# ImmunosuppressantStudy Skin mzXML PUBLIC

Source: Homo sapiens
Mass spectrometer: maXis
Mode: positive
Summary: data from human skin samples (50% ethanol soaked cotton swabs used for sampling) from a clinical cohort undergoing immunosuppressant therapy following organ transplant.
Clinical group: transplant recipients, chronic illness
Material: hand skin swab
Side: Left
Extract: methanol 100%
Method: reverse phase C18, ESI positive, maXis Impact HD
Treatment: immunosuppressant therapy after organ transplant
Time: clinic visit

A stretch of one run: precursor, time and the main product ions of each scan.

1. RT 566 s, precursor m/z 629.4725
peaks = [(95.0854,0.024),(151.1085,0.037),(181.0786,0.027),(227.1274,0.023),(233.1155,0.026),(245.1525,0.024),(253.2119,0.080),(281.2476,0.022),(283.2645,0.035),(313.2700,0.029),(315.1525,0.110),(317.1710,1.000),(318.1756,0.171),(319.1844,0.024),(333.2074,0.024),(335.1784,0.022),(345.1989,0.097),(346.2025,0.035),(347.2182,0.300),(348.2218,0.060),(559.3809,0.022),(626.5016,0.029),(627.4534,0.064),(629.4720,0.311)]

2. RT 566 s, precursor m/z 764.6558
peaks = [(87.0386,0.045),(117.0894,0.048),(123.1160,0.060),(133.0888,0.051),(151.1117,0.055),(165.0873,0.055),(193.1216,0.043),(209.1198,0.073),(221.1415,0.053),(239.2301,0.056),(255.2309,0.480),(256.2376,0.147),(269.2471,0.349),(270.2488,0.046),(283.2618,1.000),(284.2626,0.159),(285.2731,0.045),(297.2775,0.045),(309.2742,0.045),(317.1659,0.067),(351.2102,0.051),(353.2243,0.053),(371.2451,0.042),(381.2255,0.049),(429.2964,0.048),(475.3704,0.052),(483.2716,0.069),(496.3320,0.061),(563.3646,0.051),(569.8859,0.043),(679.4393,0.041),(703.5475,0.042),(733.9779,0.043),(761.5536,0.206),(762.5613,0.124),(764.6586,0.091)]

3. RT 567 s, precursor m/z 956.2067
peaks = [(87.0428,0.648),(99.0786,0.261),(101.0977,0.156),(115.0752,0.354),(117.0902,0.799),(135.1077,0.151),(157.1232,0.247),(175.1326,0.907),(186.1235,0.175),(203.1263,0.366),(229.1374,0.172),(233.1736,0.494),(255.1535,0.175),(269.2463,0.219),(283.2632,1.000),(291.2139,0.354),(302.7200,0.170),(311.2947,0.284),(313.1985,0.200),(331.2078,0.198),(389.2483,0.294),(429.2771,0.187),(447.2889,0.322),(448.2965,0.198),(465.3420,0.177),(505.3322,0.424),(545.3607,0.259),(563.3741,0.550),(621.4127,0.590),(679.4584,0.508),(737.4994,0.310),(795.5356,0.263),(853.5806,0.373),(911.6259,0.385),(953.6833,0.331),(954.6753,0.275)]

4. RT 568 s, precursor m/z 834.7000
peaks = [(89.0578,0.053),(109.1029,0.038),(111.1181,0.064),(121.1013,0.058),(135.1227,0.043),(141.0912,0.056),(151.1114,0.033),(155.1057,0.045),(159.1137,0.052),(161.1219,0.053),(177.1111,0.040),(199.1357,0.037),(203.1076,0.048),(211.2444,0.041),(215.1626,0.033),(219.2109,0.037),(221.1413,0.036),(235.1314,0.037),(245.2222,0.045),(281.2474,1.000),(282.2493,0.234),(283.2578,0.094),(291.2723,0.035),(295.2678,0.076),(296.2670,0.049),(307.2651,0.041),(309.2760,0.112),(310.2818,0.038),(311.2909,0.037),(369.3026,0.044),(387.2537,0.052),(497.3232,0.035),(789.5835,0.035),(831.5901,0.063),(832.5990,0.105),(834.6976,0.167)]

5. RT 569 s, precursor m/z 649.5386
peaks = [(87.0456,0.020),(97.0821,0.019),(137.0974,0.025),(157.1215,0.031),(195.0647,0.019),(195.0981,0.021),(211.1479,0.025),(264.1705,0.019),(281.2450,0.038),(283.2547,0.024),(295.2650,0.020),(307.1879,0.049),(309.2789,0.024),(310.2839,0.020),(311.2862,0.023),(313.2013,0.021),(323.1406,0.020),(335.1812,0.025),(345.2016,0.019),(361.2354,0.020),(362.2414,0.041),(363.1715,0.020),(363.2147,0.072),(364.2181,0.036),(409.2762,0.038),(447.2896,0.035),(467.2946,0.023),(496.8286,0.025),(505.3345,0.030),(563.3655,0.031),(603.4101,0.019),(641.9355,0.019),(646.2112,0.022),(646.5119,0.034),(647.4847,0.585),(649.5374,1.000)]

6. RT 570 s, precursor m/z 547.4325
peaks = [(217.1174,0.021),(263.1625,1.000),(264.1649,0.168),(547.4313,0.173)]

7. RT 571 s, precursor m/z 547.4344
peaks = [(217.1199,0.030),(263.1631,1.000),(264.1661,0.163),(265.1694,0.027),(547.4343,0.174)]

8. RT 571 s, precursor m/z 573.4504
peaks = [(193.1235,0.033),(207.1387,0.024),(233.1153,1.000),(234.1191,0.150),(251.1292,0.031),(255.2329,0.043),(256.2433,0.030),(261.1448,0.073),(263.1636,0.173),(264.1654,0.027),(269.2462,0.045),(283.2642,0.104),(289.1739,0.049),(291.1944,0.136),(323.2629,0.021),(371.1627,0.030),(443.3431,0.021),(571.4360,0.022),(573.4493,0.403)]

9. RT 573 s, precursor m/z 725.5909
peaks = [(87.0436,0.017),(121.0665,0.011),(141.0817,0.014),(147.1206,0.011),(149.0946,0.011),(151.1146,0.013),(165.0927,0.012),(167.1064,0.015),(211.0932,0.012),(223.1351,0.011),(241.2163,0.013),(255.2314,0.028),(256.2346,0.012),(269.2455,0.011),(270.2496,0.031),(283.2634,0.110),(284.2667,0.056),(303.2350,0.011),(319.2223,0.011),(325.2126,0.012),(359.2211,0.014),(361.2335,0.015),(377.2267,0.021),(385.2405,0.016),(401.2283,0.018),(405.1956,0.012),(415.2116,0.016),(429.2725,0.011),(439.2919,0.017),(443.2550,0.012),(469.3004,0.019),(722.5557,0.021),(722.6407,0.015),(723.5223,0.012),(723.5738,0.017),(725.5905,1.000)]

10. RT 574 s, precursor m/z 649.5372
peaks = [(99.0826,0.013),(102.0757,0.015),(176.0863,0.014),(184.1223,0.012),(189.1115,0.012),(191.0691,0.014),(193.1586,0.012),(227.0873,0.012),(241.0970,0.019),(249.1478,0.018),(263.1785,0.013),(281.1628,0.012),(281.2463,0.030),(282.2522,0.031),(283.2527,0.014),(317.1725,0.016),(335.1865,0.014),(348.2419,0.012),(351.2782,0.012),(361.2396,0.027),(362.2383,0.030),(363.1673,0.012),(363.2148,0.078),(364.2205,0.020),(367.2279,0.023),(411.3695,0.015),(439.3206,0.012),(496.3427,0.012),(503.3643,0.016),(545.4315,0.013),(561.3922,0.012),(646.5059,0.024),(646.9658,0.014),(647.4849,0.368),(647.7540,0.021),(649.5378,1.000)]

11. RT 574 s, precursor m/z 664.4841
peaks = [(87.0427,0.241),(115.0740,0.164),(117.0909,0.466),(125.0985,0.218),(157.1230,0.372),(167.1096,0.160),(175.1328,0.499),(233.1751,0.428),(255.1604,0.179),(291.2174,0.171),(293.1745,0.204),(309.2808,0.281),(313.1938,0.204),(331.2097,0.245),(332.2105,0.181),(371.2356,0.202),(389.2514,0.632),(390.2585,0.204),(409.2636,0.314),(409.7759,0.168),(447.2934,1.000),(448.2963,0.191),(467.3000,0.245),(467.8109,0.189),(503.3184,0.191),(505.3353,0.682),(545.3699,0.160),(554.3657,0.185),(563.3763,0.663),(564.3823,0.187),(621.4208,0.518),(622.4171,0.245),(661.5001,0.302)]

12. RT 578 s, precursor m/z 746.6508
peaks = [(123.0413,0.024),(149.0947,0.024),(165.1198,0.030),(175.0702,0.023),(191.1873,0.031),(195.0998,0.029),(205.1887,0.042),(265.1795,0.026),(265.2408,0.028),(267.2313,0.023),(271.2659,0.026),(281.2467,0.321),(282.2514,0.081),(283.1840,0.038),(283.2619,0.043),(294.2269,0.025),(295.2647,0.174),(296.2610,0.030),(308.6885,0.030),(309.2785,1.000),(310.2834,0.262),(311.2820,0.032),(347.1840,0.023),(351.2154,0.026),(353.2287,0.043),(353.3090,0.034),(361.2420,0.028),(377.2202,0.033),(403.2436,0.038),(418.2282,0.028),(431.2816,0.041),(433.2598,0.039),(449.2834,0.030),(743.5603,0.090),(744.5498,0.066),(746.6409,0.047)]

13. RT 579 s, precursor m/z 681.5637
peaks = [(117.0886,0.022),(145.0994,0.021),(151.1121,0.030),(175.1102,0.023),(175.1366,0.043),(197.1289,0.023),(199.1516,0.023),(207.1394,0.030),(223.1299,0.024),(227.2017,0.023),(233.1788,0.026),(234.1805,0.022),(241.2159,0.023),(251.1616,0.022),(255.2309,0.059),(256.2355,0.034),(269.2487,0.067),(270.2505,0.030),(283.2697,0.068),(284.2669,0.043),(285.2682,0.026),(295.1594,0.023),(331.2178,0.022),(371.1801,0.019),(389.2521,0.040),(397.2724,0.031),(401.2295,0.073),(447.2948,0.019),(505.3354,0.029),(551.3265,0.028),(661.4458,0.021),(663.4517,0.025),(678.5247,0.026),(679.4582,0.028),(679.5526,0.021),(681.5645,1.000)]

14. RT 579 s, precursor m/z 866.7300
peaks = [(109.1021,0.048),(133.0867,0.041),(167.1093,0.039),(183.0980,0.047),(193.1235,0.056),(221.1424,0.050),(233.1738,0.043),(234.1673,0.048),(255.2296,0.041),(269.2479,0.421),(270.2493,0.073),(283.2632,1.000),(284.2654,0.147),(285.2790,0.076),(297.2790,0.057),(307.2607,0.050),(311.2954,0.283),(313.2791,0.044),(344.2376,0.038),(447.2990,0.053),(505.3350,0.053),(563.3740,0.101),(621.4168,0.056),(679.4603,0.072),(680.4681,0.087),(737.5038,0.104),(738.5048,0.052),(793.5253,0.040),(795.5477,0.167),(795.6119,0.038),(796.5462,0.051),(851.5651,0.043),(853.5856,0.079),(854.5807,0.059),(863.6147,0.044),(866.7373,0.173)]

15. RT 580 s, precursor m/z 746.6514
peaks = [(81.0697,0.042),(89.0610,0.047),(99.0425,0.059),(121.1035,0.074),(123.0815,0.045),(127.0754,0.058),(149.0566,0.043),(149.0972,0.042),(185.1551,0.048),(219.2092,0.085),(233.2265,0.056),(237.2224,0.066),(281.2484,1.000),(282.2528,0.355),(289.1634,0.050),(295.2627,0.263),(309.2786,0.745),(310.2817,0.129),(337.2000,0.060),(403.2457,0.063),(415.2157,0.047),(419.2351,0.053),(431.2721,0.073),(433.2967,0.045),(447.2738,0.049),(461.3279,0.046),(463.2595,0.049),(487.3075,0.060),(495.4000,0.085),(660.5311,0.046),(730.5662,0.047),(743.5452,0.169),(743.5596,0.139),(744.5380,0.194),(744.8456,0.043),(746.6538,0.126)]

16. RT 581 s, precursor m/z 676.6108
peaks = [(95.0847,0.021),(133.0847,0.020),(255.2326,0.487),(256.2369,0.072),(257.2379,0.021),(269.2484,0.277),(270.2523,0.044),(283.2641,1.000),(284.2679,0.241),(285.2685,0.024),(297.2767,0.062),(311.2935,0.025),(333.1681,0.040),(334.1749,0.023),(363.2175,0.023),(673.5016,0.057),(674.5075,0.058),(676.6077,0.021)]

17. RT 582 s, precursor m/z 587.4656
peaks = [(83.0650,0.039),(95.0853,0.045),(107.0875,0.047),(131.0930,0.044),(149.0936,0.045),(151.1145,0.055),(157.0993,0.038),(175.1117,0.062),(180.1103,0.049),(180.1370,0.038),(193.1230,0.040),(195.0957,0.041),(223.0990,0.040),(227.2036,0.053),(229.1430,0.044),(231.0971,0.044),(233.1176,0.261),(235.1435,0.040),(261.1458,0.166),(262.1551,0.058),(263.1597,0.058),(277.1391,0.049),(283.2627,0.062),(286.2349,0.048),(289.1783,0.053),(303.1916,0.041),(329.1544,0.044),(331.2252,1.000),(332.2281,0.214),(333.2320,0.044),(344.1749,0.040),(375.2097,0.039),(419.3961,0.044),(507.3335,0.039),(585.4764,0.065),(587.4646,0.297)]

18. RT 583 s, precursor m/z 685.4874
peaks = [(115.0747,0.031),(117.0912,0.071),(151.1123,0.059),(175.1335,0.072),(233.1767,0.061),(291.2188,0.029),(313.2003,0.033),(331.2126,0.040),(345.2038,0.033),(347.2204,0.101),(371.2365,0.029),(375.2144,0.029),(377.2333,0.040),(380.7525,0.036),(389.2508,0.076),(399.2163,0.043),(401.2354,0.063),(403.2460,0.040),(431.2766,0.176),(432.2829,0.046),(447.2967,0.078),(487.3228,0.036),(505.3340,0.112),(525.3515,0.031),(554.3676,0.031),(563.3788,0.041),(612.4072,0.050),(621.4216,0.085),(679.4618,0.085),(680.4704,0.029),(681.5634,0.063),(682.5701,0.264),(683.5444,1.000)]

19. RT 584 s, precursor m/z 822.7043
peaks = [(85.0993,0.024),(133.0879,0.042),(163.1133,0.023),(177.1163,0.025),(183.1025,0.020),(193.1211,0.021),(255.2324,0.076),(269.2477,0.236),(270.2528,0.039),(283.2637,1.000),(284.2670,0.250),(285.2703,0.041),(297.2796,0.073),(307.1964,0.020),(309.2876,0.025),(311.2957,0.151),(312.3026,0.035),(327.2886,0.027),(822.7017,0.132)]

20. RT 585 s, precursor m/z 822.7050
peaks = [(133.0879,0.040),(151.1166,0.032),(177.1092,0.023),(255.1946,0.022),(255.2324,0.068),(269.2488,0.236),(270.2507,0.039),(283.2640,1.000),(284.2664,0.159),(285.2698,0.022),(311.2949,0.232),(312.2982,0.052),(819.6058,0.025),(822.7046,0.095)]

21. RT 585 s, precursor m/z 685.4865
peaks = [(87.0442,0.217),(115.0775,0.221),(117.0901,0.357),(151.1129,0.180),(157.1221,0.162),(175.1329,0.298),(186.1256,0.124),(233.1769,0.263),(291.2150,0.193),(313.2016,0.235),(345.2074,0.157),(347.2233,0.160),(371.2404,0.228),(375.2157,0.176),(380.2433,0.166),(389.2524,0.283),(401.2341,0.131),(403.2436,0.137),(409.7655,0.137),(431.2766,1.000),(432.2823,0.182),(438.2907,0.154),(447.2951,0.367),(448.2945,0.170),(496.3280,0.127),(505.3360,0.423),(563.3761,0.279),(564.3892,0.157),(621.4189,0.373),(622.4185,0.159),(679.4586,0.385),(680.4630,0.145),(682.5707,0.136),(683.5464,0.614)]

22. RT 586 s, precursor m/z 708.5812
peaks = [(125.0980,0.052),(139.0759,0.035),(153.0934,0.060),(161.1336,0.052),(167.1063,0.081),(171.1150,0.045),(175.1217,0.035),(189.1296,0.041),(207.1392,0.043),(209.1170,0.085),(215.1415,0.070),(237.1467,0.043),(249.1537,0.070),(255.1413,0.042),(259.1618,0.038),(261.1514,0.047),(281.2505,0.081),(282.2526,0.087),(283.2625,0.131),(284.2661,0.077),(309.2813,0.075),(310.2828,0.056),(311.2959,0.046),(345.2437,0.062),(361.2406,0.106),(362.2405,0.038),(364.2687,0.046),(385.2046,0.049),(401.2306,0.066),(563.3776,0.041),(686.8076,0.048),(687.1314,0.037),(705.5477,0.104),(706.5328,0.087),(706.5726,0.066),(708.5832,1.000)]

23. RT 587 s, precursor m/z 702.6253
peaks = [(89.0591,0.033),(91.0547,0.029),(97.0644,0.027),(121.1026,0.041),(133.0901,0.031),(139.0701,0.041),(185.1518,0.030),(193.0851,0.039),(219.2129,0.040),(233.1521,0.029),(237.2224,0.036),(253.2176,0.056),(281.2479,1.000),(282.2508,0.178),(283.2630,0.145),(295.2646,0.223),(296.2688,0.057),(309.2790,0.802),(310.2821,0.156),(311.2902,0.027),(345.2057,0.034),(347.2212,0.040),(359.2192,0.051),(361.2346,0.151),(377.2281,0.030),(388.2570,0.033),(389.2333,0.060),(391.2478,0.131),(415.2826,0.045),(417.2335,0.034),(445.2596,0.031),(561.4499,0.031),(699.5153,0.055),(699.5486,0.064),(699.9609,0.040),(700.4764,0.042)]

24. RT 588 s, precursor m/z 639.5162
peaks = [(81.0730,0.016),(87.9946,0.019),(111.0827,0.023),(123.1086,0.020),(124.0839,0.020),(127.0743,0.019),(137.0552,0.015),(149.0937,0.018),(151.1108,0.022),(152.1512,0.016),(155.0710,0.015),(201.0872,0.015),(233.0787,0.022),(255.1880,0.015),(255.2318,0.044),(256.2345,0.034),(261.1845,0.015),(269.2402,0.021),(283.2646,0.110),(284.2678,0.040),(301.1339,0.019),(310.2840,0.023),(311.2927,0.069),(314.0799,0.018),(322.2063,0.020),(327.1938,0.018),(343.2167,0.025),(347.2259,0.019),(461.2842,0.015),(527.4565,0.016),(595.3237,0.018),(637.5365,0.751),(639.5168,1.000)]

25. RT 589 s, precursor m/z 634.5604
peaks = [(89.0739,0.021),(111.1140,0.030),(121.1050,0.021),(195.0993,0.028),(209.0820,0.023),(227.1990,0.210),(228.2017,0.063),(229.2074,0.026),(241.2153,0.050),(255.2319,1.000),(255.3121,0.023),(256.2344,0.179),(259.1641,0.020),(263.1625,0.026),(269.2487,0.172),(278.1479,0.020),(283.2627,0.517),(284.2669,0.124),(285.2683,0.028),(293.1741,0.021),(297.2722,0.029),(319.1847,0.050),(320.1866,0.025),(321.2391,0.028),(347.2188,0.845),(348.2239,0.453),(349.2253,0.037),(631.4263,0.021),(631.4908,0.146),(632.4915,0.120)]

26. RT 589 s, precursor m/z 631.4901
peaks = [(141.0885,0.020),(227.1996,0.048),(241.2139,0.030),(255.2327,0.313),(256.2374,0.044),(269.2484,0.043),(283.2635,0.252),(284.2675,0.064),(319.1854,0.047),(320.1869,0.022),(345.2038,0.041),(345.2372,0.032),(347.2192,1.000),(348.2227,0.191),(349.2267,0.022),(629.4720,0.056),(631.4888,0.174)]

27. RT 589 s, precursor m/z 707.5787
peaks = [(99.0441,0.028),(107.0841,0.027),(117.0913,0.033),(121.0995,0.038),(135.1149,0.032),(149.1326,0.033),(151.1097,0.041),(153.0926,0.027),(167.0759,0.029),(177.1091,0.034),(183.1084,0.034),(185.1517,0.033),(192.1815,0.027),(209.1162,0.058),(219.1390,0.031),(233.1558,0.032),(253.2153,0.125),(254.2193,0.033),(267.1559,0.032),(267.2333,0.048),(279.1604,0.055),(281.2469,0.554),(282.2507,0.181),(343.2276,0.094),(345.2383,0.029),(361.2372,0.101),(379.2383,0.031),(391.2462,0.037),(392.2538,0.031),(399.2141,0.032),(687.1356,0.033),(687.4641,0.039),(704.5535,0.051),(705.4892,0.030),(705.5450,0.085),(707.5781,1.000)]

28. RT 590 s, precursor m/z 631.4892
peaks = [(101.0707,0.029),(119.0841,0.024),(195.1254,0.021),(209.0752,0.053),(227.2016,0.046),(255.2306,0.219),(256.2362,0.039),(269.2459,0.156),(270.2507,0.046),(283.2631,0.543),(284.2638,0.128),(285.2675,0.027),(291.1540,0.029),(293.1767,0.033),(297.2795,0.042),(317.1700,0.026),(318.1753,0.024),(319.1897,0.088),(345.2411,0.083),(346.2033,0.025),(347.2193,1.000),(348.2225,0.183),(349.2260,0.055),(411.3624,0.032),(412.3669,0.058),(413.3694,0.036),(629.4812,0.074),(631.4891,0.231)]

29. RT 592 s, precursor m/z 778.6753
peaks = [(227.2007,0.043),(255.2318,0.092),(269.2479,0.280),(270.2465,0.068),(283.2628,1.000),(284.2670,0.278),(285.2715,0.052),(297.2771,0.064),(311.2964,0.146),(312.2976,0.069),(313.3075,0.020),(327.1997,0.020),(327.2874,0.033),(612.4175,0.020),(775.5668,0.059),(776.5848,0.041),(778.6757,0.093)]

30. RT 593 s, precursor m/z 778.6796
peaks = [(87.0430,0.024),(97.0646,0.033),(117.0902,0.040),(133.0889,0.038),(135.1170,0.025),(167.1044,0.022),(177.1118,0.022),(227.2014,0.022),(229.1579,0.023),(242.1607,0.024),(255.1572,0.021),(255.2341,0.044),(256.2391,0.034),(269.2477,0.227),(270.2525,0.077),(283.2644,1.000),(284.2666,0.219),(285.2696,0.049),(295.1909,0.022),(297.2812,0.079),(309.2779,0.027),(311.2945,0.207),(312.2996,0.058),(313.2060,0.020),(327.2906,0.022),(496.3387,0.023),(523.4641,0.025),(742.4888,0.025),(775.5750,0.061),(776.5052,0.021),(776.5871,0.030),(778.6823,0.104)]

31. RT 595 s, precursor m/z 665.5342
peaks = [(95.0424,0.025),(123.0834,0.042),(153.1257,0.025),(157.1114,0.025),(158.9665,0.038),(165.1239,0.036),(167.1036,0.036),(181.1456,0.028),(183.1011,0.028),(191.0167,0.032),(191.1103,0.028),(191.1339,0.029),(195.1028,0.032),(209.1172,0.027),(223.1729,0.028),(273.1563,0.029),(275.1653,0.029),(281.2482,0.041),(283.2588,0.034),(293.1720,0.027),(311.2959,0.057),(332.1919,0.025),(355.1817,0.039),(357.2066,0.026),(371.2424,0.037),(381.1923,0.026),(421.2141,0.025),(436.0581,0.025),(447.2278,0.030),(510.3736,0.030),(574.3757,0.030),(621.4249,0.031),(662.4330,0.028),(662.6196,0.031),(663.5532,0.555),(665.5323,1.000)]

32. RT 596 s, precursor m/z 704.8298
peaks = [(117.0902,0.420),(157.1056,0.198),(175.1326,0.382),(226.9481,0.210),(233.1772,0.416),(313.1958,0.357),(351.2257,0.198),(361.2359,0.273),(363.2127,0.332),(389.2495,1.000),(391.2531,0.231),(409.2674,0.206),(438.2831,0.219),(447.2909,0.706),(448.3065,0.227),(505.3331,0.311),(516.8486,0.244),(525.3452,0.265),(554.3722,0.198),(563.3702,0.471),(583.9178,0.193),(621.4174,0.319),(641.4454,0.240),(680.4546,0.361),(701.5435,0.433),(702.4243,0.223),(702.5217,0.294)]

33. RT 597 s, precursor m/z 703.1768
peaks = [(117.0919,1.000),(215.1420,0.344),(226.9503,0.744),(233.1721,0.592),(258.1645,0.408),(281.2440,0.344),(292.2144,0.368),(313.1975,1.000),(333.1681,0.368),(361.2352,0.704),(362.2338,0.408),(362.9203,0.464),(387.2270,0.392),(389.2471,0.976),(409.2644,0.472),(429.2828,0.424),(438.2857,0.552),(438.7873,0.432),(447.2896,0.528),(505.3357,0.456),(525.3595,0.568),(546.3603,0.328),(554.4034,0.336),(563.3688,0.448),(583.8989,0.352),(621.4146,0.808),(636.9482,0.368),(641.4443,0.360),(679.4559,0.584),(699.9653,0.512),(700.5410,0.376),(701.5463,0.584)]
